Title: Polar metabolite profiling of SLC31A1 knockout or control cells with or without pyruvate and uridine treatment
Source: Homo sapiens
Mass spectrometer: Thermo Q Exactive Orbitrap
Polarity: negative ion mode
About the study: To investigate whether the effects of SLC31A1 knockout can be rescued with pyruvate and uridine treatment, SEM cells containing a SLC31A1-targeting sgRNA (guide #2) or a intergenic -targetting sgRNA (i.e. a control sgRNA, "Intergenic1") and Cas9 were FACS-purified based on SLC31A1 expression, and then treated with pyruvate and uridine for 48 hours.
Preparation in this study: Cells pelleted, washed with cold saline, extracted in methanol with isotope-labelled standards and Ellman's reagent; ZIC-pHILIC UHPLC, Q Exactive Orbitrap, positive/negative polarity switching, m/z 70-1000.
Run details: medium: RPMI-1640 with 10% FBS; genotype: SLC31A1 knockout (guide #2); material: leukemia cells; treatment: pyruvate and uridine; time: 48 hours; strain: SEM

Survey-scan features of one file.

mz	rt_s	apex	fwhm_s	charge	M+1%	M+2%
293.069	472	3.2e5	4	-	-	-
371.030	472	3.0e5	6	-	-	-
343.034	472	2.2e5	10	-	-	-
248.046	472	1.9e5	4	-	-	-
449.074	472	1.9e5	10	-	-	-
283.067	472	1.8e5	25	-	-	-
229.959	472	1.8e5	6	-	-	-
333.083	472	1.5e5	31	-	-	-
394.008	472	1.3e5	7	-	-	-
395.084	472	1.2e5	3	-	-	-
343.068	472	1.0e5	4	-	-	-
323.026	472	9.6e4	4	-	-	-
292.087	472	9.5e4	3	-	-	-
329.073	474	1.4e6	7	1	12	-
155.000	474	7.7e5	12	-	-	-
105.008	474	5.3e5	12	-	-	-
103.007	474	4.4e5	10	-	-	-
338.078	474	3.8e5	10	-	-	-
202.036	474	3.4e5	13	-	-	-
301.067	474	2.4e5	4	-	-	-
354.069	474	2.4e5	13	-	-	-
170.010	474	1.9e5	63	-	-	-
102.976	474	1.7e5	6	-	-	-
381.066	474	1.5e5	7	-	-	-
357.068	474	1.3e5	9	-	-	-
364.057	474	1.0e5	4	-	-	-
325.059	474	1.0e5	7	-	-	-
229.987	474	9.9e4	4	-	-	-
395.045	474	8.9e4	3	-	-	-
233.067	474	7.4e4	6	-	-	-
281.058	475	5.3e5	5	-	-	-
318.986	475	1.7e5	7	-	-	-
299.062	475	1.5e6	7	-	-	-
71.014	475	1.2e6	7	-	-	-
163.016	475	5.6e5	18	-	-	-
197.808	475	3.1e5	9	-	-	-
228.009	475	2.6e5	16	-	-	-
226.018	475	2.2e5	5	-	-	-
322.002	475	1.8e5	12	-	-	-
351.056	475	1.7e5	12	-	-	-
